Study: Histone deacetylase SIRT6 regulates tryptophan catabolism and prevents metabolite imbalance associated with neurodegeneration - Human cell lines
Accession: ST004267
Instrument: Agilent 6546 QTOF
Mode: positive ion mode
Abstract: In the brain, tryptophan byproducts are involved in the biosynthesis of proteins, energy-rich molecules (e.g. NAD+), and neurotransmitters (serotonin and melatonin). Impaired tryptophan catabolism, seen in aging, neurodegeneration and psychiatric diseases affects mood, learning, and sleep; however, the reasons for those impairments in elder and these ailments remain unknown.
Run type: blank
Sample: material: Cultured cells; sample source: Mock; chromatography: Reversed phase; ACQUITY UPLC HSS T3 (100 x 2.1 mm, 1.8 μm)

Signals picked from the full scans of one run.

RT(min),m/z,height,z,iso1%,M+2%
16.30,443.333,5.9e5,1,27,5
16.30,378.357,5.7e5,1,25,4
16.30,399.307,3.4e5,1,25,4
16.30,350.326,2.0e5,1,26,-
16.30,355.281,2.0e5,1,25,4
16.30,377.325,8.2e4,1,25,-
16.32,619.437,1.0e5,-,-,-
16.32,642.513,9.0e4,1,35,-
16.34,575.411,1.5e5,1,36,-
16.36,598.487,1.5e5,-,-,-
16.38,554.461,2.6e5,1,38,8
16.38,531.385,2.0e5,1,34,7
16.42,511.439,1.7e5,-,-,-
16.42,488.363,9.6e4,1,19,-
16.65,436.341,1.8e5,1,34,6
16.65,391.283,8.2e4,1,30,-
16.65,413.265,7.5e4,1,25,-
16.90,672.524,9.7e4,-,-,-
16.95,628.498,1.5e5,-,-,-
16.97,584.472,2.2e5,-,-,-
17.01,540.446,3.0e5,1,30,7
17.01,545.401,8.6e4,-,-,-
17.03,496.420,3.2e5,1,31,7
17.03,452.393,2.9e5,1,29,5
17.03,457.349,2.4e5,1,29,6
17.03,408.367,1.9e5,1,30,5
17.03,413.323,1.4e5,1,30,5
17.03,501.375,1.4e5,1,32,6
17.13,736.541,9.9e4,1,56,17
17.15,102.127,5.6e5,-,-,-
17.17,74.096,2.2e5,1,5,-
17.17,656.529,1.2e5,1,45,12
17.17,420.404,8.7e4,1,29,-
17.20,585.475,7.6e4,-,-,-
17.22,612.503,2.6e5,1,36,9
17.22,171.185,1.3e5,1,13,-
17.24,568.477,5.4e5,1,33,8
17.24,237.053,2.2e5,1,17,4
17.26,436.399,1.3e6,1,28,5
17.26,524.451,9.2e5,1,32,7
17.26,938.836,4.2e5,1,62,23
17.26,912.820,2.9e5,1,58,21
17.26,964.851,1.6e5,1,68,31
17.26,864.763,1.3e5,1,63,-
17.26,932.789,1.3e5,1,62,-
17.26,554.461,1.2e5,1,38,-
17.26,489.356,9.3e4,1,26,-
17.26,934.802,9.0e4,1,53,-
17.28,480.425,1.2e6,1,31,6
17.28,392.373,9.4e5,1,23,4
17.28,708.510,4.6e5,1,48,13
17.28,130.159,1.2e5,-,-,-
17.28,59.060,1.2e5,-,-,-
17.28,906.773,8.2e4,1,61,-
17.28,598.487,7.9e4,1,34,11
17.32,431.383,1.5e5,1,28,-
17.32,240.180,7.7e4,1,12,-
17.34,118.086,2.0e5,1,6,-
17.34,115.123,8.4e4,-,-,-
17.40,173.201,9.6e4,1,12,-
17.43,122.096,1.4e5,1,9,-
17.45,64.016,1.0e7,1,3,-
17.45,589.427,8.6e4,1,34,10
17.47,443.333,1.4e5,1,30,5
17.47,545.401,1.2e5,1,33,7
17.47,399.307,1.1e5,1,24,-
17.47,487.359,1.1e5,1,30,9
17.49,226.951,5.7e5,1,3,2
17.49,158.964,5.0e5,1,3,-
17.49,64.035,4.4e5,-,-,-
17.49,105.042,3.3e5,1,5,-
17.49,413.323,1.9e5,1,29,5
17.49,501.375,1.7e5,1,29,6
17.49,362.926,1.7e5,1,7,-
17.49,294.938,1.7e5,1,5,-
17.49,498.900,1.6e5,1,9,-
17.49,132.003,1.5e5,-,-,-
17.49,369.297,1.5e5,1,27,-
17.49,634.875,1.3e5,1,11,5
17.49,702.862,1.3e5,1,13,-
17.49,770.849,1.1e5,1,14,-
17.49,838.837,1.1e5,1,15,-
17.49,906.824,8.9e4,1,16,-
17.49,974.811,8.1e4,1,17,-
17.51,90.976,1.7e6,1,2,1
17.51,430.913,1.7e5,1,9,3
17.51,566.887,1.4e5,1,10,-
17.53,242.925,9.9e4,-,-,-
17.53,106.950,9.3e4,-,-,-
17.55,101.071,3.8e5,1,5,-
17.55,284.331,7.6e4,1,24,-
17.57,177.134,1.5e5,1,8,-
17.57,136.062,1.4e5,-,-,-
17.57,408.367,1.0e5,1,26,-
17.57,59.060,9.4e4,-,-,-
17.57,496.420,9.3e4,1,31,7
17.57,312.362,8.4e4,1,27,-
17.59,118.086,4.5e6,1,6,1
17.59,140.068,1.2e6,1,6,-
17.59,156.042,8.2e5,1,6,8
17.59,452.393,9.4e4,1,29,-
17.59,257.147,8.3e4,-,-,-
17.59,438.378,7.5e4,1,26,-
17.61,482.404,8.4e4,1,29,-
17.66,144.982,1.0e6,1,6,47
17.66,103.955,1.0e5,-,-,-
17.70,173.201,1.5e5,1,14,-
17.74,145.170,6.5e5,1,10,-
17.74,782.494,1.4e5,1,49,-
17.74,812.539,1.3e5,1,50,17
17.76,790.558,3.4e5,1,48,14
17.76,64.026,2.3e5,-,-,-
17.76,124.087,1.5e5,1,8,-
17.76,100.112,1.1e5,1,9,-
17.78,60.044,3.1e5,-,-,-
17.78,223.988,2.0e5,1,20,-
17.80,117.138,3.3e5,1,8,-
17.88,90.507,8.7e6,-,-,-
17.88,184.986,5.3e6,1,6,38
17.88,91.505,3.2e6,-,-,-
17.88,111.020,2.5e6,-,-,-
17.88,112.018,1.1e6,-,-,-
17.88,143.959,7.1e5,1,4,39
17.88,91.008,6.2e5,-,-,-
17.88,92.503,5.7e5,-,-,-
17.88,69.993,4.6e5,-,-,-
17.88,92.006,3.5e5,-,-,-
17.88,188.978,2.9e5,1,6,28
17.88,99.969,2.7e5,-,-,-
17.88,111.521,2.7e5,-,-,-
17.88,73.532,2.6e5,-,-,-
17.88,140.995,2.2e5,1,5,42
17.88,70.991,1.8e5,-,-,-
17.88,113.017,1.5e5,-,-,-
17.88,291.889,1.5e5,-,-,-
17.88,124.964,1.5e5,-,-,-
17.88,151.035,1.5e5,1,19,18
17.88,112.519,1.5e5,-,-,-
17.88,93.503,1.4e5,-,-,-
17.88,801.904,1.4e5,2,87,-
17.88,98.961,1.3e5,-,-,-
17.88,293.884,1.1e5,1,13,37
17.88,332.915,1.1e5,1,14,77
17.88,101.964,1.1e5,-,-,-
17.91,815.920,1.7e5,2,91,-
17.93,181.988,3.2e5,1,6,-
17.93,140.961,2.1e5,-,-,-
17.95,81.520,9.9e5,-,-,-
17.95,89.008,7.5e5,-,-,-
17.95,167.012,2.9e5,1,6,-
17.95,125.986,2.2e5,-,-,-
17.95,82.022,7.6e4,-,-,-
17.95,102.034,7.6e4,-,-,-
17.97,61.007,2.6e5,-,-,-
17.97,110.008,1.2e5,-,-,-
17.97,195.993,8.4e4,1,19,-
17.97,806.933,8.3e4,2,82,-
18.03,787.960,1.5e5,2,83,-
18.05,366.139,1.5e5,1,20,-
18.05,773.944,8.3e4,2,81,-
18.11,149.988,1.0e5,1,14,-
18.16,657.234,3.0e5,1,29,9
18.16,919.492,1.2e5,2,90,-
18.32,282.910,1.0e5,1,21,-
19.12,90.008,5.7e5,-,-,-
19.12,68.993,2.4e5,-,-,-
19.12,110.521,7.9e4,-,-,-
19.16,180.989,1.2e5,-,-,-
19.18,89.507,6.3e6,-,-,-
19.18,182.985,1.8e6,1,8,-
19.18,141.958,1.2e6,1,5,-
19.18,81.937,9.0e4,1,4,-
19.20,122.964,2.1e5,1,5,-
19.20,139.963,8.5e4,-,-,-
19.22,110.020,6.1e5,-,-,-
19.24,287.888,1.3e5,-,-,-
19.24,112.956,7.9e4,-,-,-
19.26,97.968,9.3e4,-,-,-
19.28,147.970,7.7e4,-,-,-
19.31,88.509,4.5e5,-,-,-
